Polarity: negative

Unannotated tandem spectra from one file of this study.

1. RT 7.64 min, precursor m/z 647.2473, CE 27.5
101.0244 : 100; 152.9957 : 48

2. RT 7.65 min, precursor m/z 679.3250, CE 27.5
59.0137 : 27; 98.3367 : 23; 141.0558 : 100; 283.2429 : 26

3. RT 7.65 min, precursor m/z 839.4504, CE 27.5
68.8732 : 99; 68.9453 : 100; 98.3348 : 81; 283.2426 : 80; 327.2333 : 74

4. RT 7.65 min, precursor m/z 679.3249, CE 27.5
59.0137 : 27; 98.3340 : 22; 141.0559 : 100; 327.2329 : 27

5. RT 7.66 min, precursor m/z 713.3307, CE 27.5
69.0184 : 39; 113.0607 : 44; 141.0557 : 100; 152.9957 : 53

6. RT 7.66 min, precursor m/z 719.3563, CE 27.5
137.0973 : 80; 163.0764 : 44; 181.0871 : 100; 327.2328 : 43

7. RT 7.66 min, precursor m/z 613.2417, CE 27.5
61.9883 : 18; 101.0244 : 100; 141.0558 : 20

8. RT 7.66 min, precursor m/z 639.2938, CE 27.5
69.0195 : 6; 101.0244 : 100; 283.2431 : 6

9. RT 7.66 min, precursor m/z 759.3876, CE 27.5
68.8227 : 76; 152.9958 : 64; 177.1286 : 66; 221.1183 : 100

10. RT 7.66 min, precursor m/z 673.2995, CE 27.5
101.0244 : 100; 117.0192 : 17

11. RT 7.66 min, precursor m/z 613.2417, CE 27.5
101.0244 : 100; 141.0557 : 26; 181.0871 : 17

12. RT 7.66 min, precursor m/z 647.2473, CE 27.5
68.8624 : 76; 68.9303 : 67; 101.0243 : 100; 152.9959 : 62

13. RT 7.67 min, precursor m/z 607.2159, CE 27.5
101.0243 : 100; 141.0558 : 49; 152.9957 : 44; 181.0866 : 32

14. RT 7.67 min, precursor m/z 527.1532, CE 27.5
101.0244 : 100; 141.0558 : 52; 152.9959 : 22; 181.0869 : 20

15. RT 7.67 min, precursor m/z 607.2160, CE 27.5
68.8097 : 98; 101.0244 : 100

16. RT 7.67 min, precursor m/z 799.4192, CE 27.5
98.3356 : 100; 283.2434 : 97

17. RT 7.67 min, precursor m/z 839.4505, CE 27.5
68.8706 : 100; 98.3342 : 76

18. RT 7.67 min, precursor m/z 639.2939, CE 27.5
68.9275 : 5; 101.0244 : 100; 283.2431 : 6; 327.2346 : 7

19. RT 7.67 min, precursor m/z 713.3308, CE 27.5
98.3359 : 41; 141.0559 : 100; 152.9958 : 50; 327.2325 : 40

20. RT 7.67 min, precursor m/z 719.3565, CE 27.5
68.9159 : 25; 68.9345 : 27; 137.0971 : 60; 163.0764 : 41; 181.0869 : 100

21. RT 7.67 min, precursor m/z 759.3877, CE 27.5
177.1283 : 57; 221.1180 : 100; 283.2426 : 49

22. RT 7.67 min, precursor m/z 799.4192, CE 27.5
68.9979 : 100

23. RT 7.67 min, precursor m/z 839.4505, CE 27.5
283.2439 : 100; 301.1812 : 82

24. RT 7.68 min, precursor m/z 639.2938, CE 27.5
68.8248 : 4; 68.8558 : 6; 101.0244 : 100; 283.2439 : 5; 327.2327 : 6

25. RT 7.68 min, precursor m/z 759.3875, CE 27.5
177.1281 : 78; 221.1184 : 100; 327.2330 : 85

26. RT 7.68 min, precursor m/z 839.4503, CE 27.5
68.8845 : 100; 98.3360 : 87

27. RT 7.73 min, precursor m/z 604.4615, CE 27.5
68.8661 : 100

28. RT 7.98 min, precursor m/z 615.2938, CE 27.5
101.0244 : 100; 303.2326 : 22

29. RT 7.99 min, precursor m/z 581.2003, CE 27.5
68.9053 : 100

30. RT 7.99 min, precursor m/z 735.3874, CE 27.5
68.7970 : 100

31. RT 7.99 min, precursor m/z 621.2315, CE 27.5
68.9710 : 100

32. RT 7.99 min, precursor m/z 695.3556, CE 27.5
68.8049 : 100

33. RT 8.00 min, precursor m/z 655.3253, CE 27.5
141.0559 : 100; 303.2328 : 46

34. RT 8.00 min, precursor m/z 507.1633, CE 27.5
101.0244 : 100; 115.0400 : 79; 141.0560 : 53; 155.0715 : 64

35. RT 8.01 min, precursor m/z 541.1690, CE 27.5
101.0244 : 100; 115.0401 : 75

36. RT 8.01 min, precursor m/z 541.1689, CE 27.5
68.8563 : 85; 101.0242 : 100; 115.0397 : 69; 155.0710 : 65

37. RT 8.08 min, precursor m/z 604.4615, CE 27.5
68.8604 : 100

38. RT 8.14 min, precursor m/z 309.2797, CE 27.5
68.8356 : 30; 204.9895 : 43; 309.2800 : 100

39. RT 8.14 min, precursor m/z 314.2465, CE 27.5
253.2534 : 27; 281.2478 : 47; 297.2432 : 100

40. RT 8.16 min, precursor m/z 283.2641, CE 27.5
98.3351 : 2; 283.2640 : 100

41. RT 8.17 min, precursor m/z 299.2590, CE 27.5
199.8508 : 8; 253.2536 : 28; 299.2588 : 100

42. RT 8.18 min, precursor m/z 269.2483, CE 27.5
85.0043 : 100; 269.2479 : 52

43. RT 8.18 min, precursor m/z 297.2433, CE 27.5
253.2536 : 6; 297.2433 : 100

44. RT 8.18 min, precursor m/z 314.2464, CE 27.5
183.1393 : 15; 211.1703 : 13; 253.2536 : 23; 281.2484 : 48; 297.2434 : 100

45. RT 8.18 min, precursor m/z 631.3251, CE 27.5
141.0560 : 86; 279.2329 : 100

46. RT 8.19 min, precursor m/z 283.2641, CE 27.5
283.2314 : 4; 283.2640 : 100

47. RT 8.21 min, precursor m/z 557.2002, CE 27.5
61.9882 : 100; 101.0244 : 88; 171.1025 : 47

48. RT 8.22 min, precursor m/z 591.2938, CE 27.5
101.0244 : 100; 279.2328 : 31

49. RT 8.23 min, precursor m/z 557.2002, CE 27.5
61.9883 : 71; 101.0243 : 100

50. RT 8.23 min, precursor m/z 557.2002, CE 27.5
61.9883 : 93; 101.0244 : 100; 141.0555 : 45; 171.1024 : 52; 211.1335 : 48

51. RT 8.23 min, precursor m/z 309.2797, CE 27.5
68.8146 : 17; 204.9896 : 29; 309.2795 : 100

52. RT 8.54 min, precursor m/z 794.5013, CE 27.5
68.8189 : 60; 98.3353 : 66; 255.2328 : 100

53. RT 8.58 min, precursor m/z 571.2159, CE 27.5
61.9882 : 27; 146.9659 : 100

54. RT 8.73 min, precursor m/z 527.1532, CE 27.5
101.0246 : 100

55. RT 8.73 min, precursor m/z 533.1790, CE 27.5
101.0244 : 100; 141.0554 : 45

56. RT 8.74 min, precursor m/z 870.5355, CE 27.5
68.8618 : 100

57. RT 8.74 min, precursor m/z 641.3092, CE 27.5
61.9882 : 36; 101.0244 : 100

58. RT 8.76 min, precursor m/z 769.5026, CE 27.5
98.3334 : 9; 279.2328 : 100

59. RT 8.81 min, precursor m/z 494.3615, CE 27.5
78.9589 : 46; 98.3355 : 52; 494.3611 : 100

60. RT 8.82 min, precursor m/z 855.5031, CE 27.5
68.9864 : 100; 98.3351 : 96

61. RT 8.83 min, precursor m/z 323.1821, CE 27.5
61.9883 : 100; 70.9938 : 37; 140.9827 : 33; 250.9095 : 43

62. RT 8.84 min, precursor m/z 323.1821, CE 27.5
61.9882 : 100; 70.9939 : 47

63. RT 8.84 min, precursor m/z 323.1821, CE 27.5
61.9882 : 100; 250.9075 : 47

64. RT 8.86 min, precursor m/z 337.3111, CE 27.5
337.3110 : 100

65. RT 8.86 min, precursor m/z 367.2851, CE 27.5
367.2842 : 100

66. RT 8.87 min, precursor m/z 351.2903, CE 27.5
61.9882 : 19; 351.2905 : 100

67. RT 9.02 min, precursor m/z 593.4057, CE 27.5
68.8079 : 63; 101.0243 : 100

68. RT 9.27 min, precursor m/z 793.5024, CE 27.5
98.3347 : 31; 255.2333 : 100

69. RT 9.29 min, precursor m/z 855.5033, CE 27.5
98.3343 : 99; 255.2337 : 100

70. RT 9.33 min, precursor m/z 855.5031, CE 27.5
68.8545 : 100; 98.3350 : 78

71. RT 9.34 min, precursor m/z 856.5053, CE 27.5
78.9590 : 66; 152.9958 : 37; 241.0119 : 70; 255.2329 : 100

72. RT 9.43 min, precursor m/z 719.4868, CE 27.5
68.8027 : 100

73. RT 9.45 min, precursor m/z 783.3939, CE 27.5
68.9985 : 78; 78.9590 : 65; 152.9959 : 61; 241.0118 : 70; 255.2332 : 100

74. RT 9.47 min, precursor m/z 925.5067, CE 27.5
68.8719 : 100; 98.3337 : 68
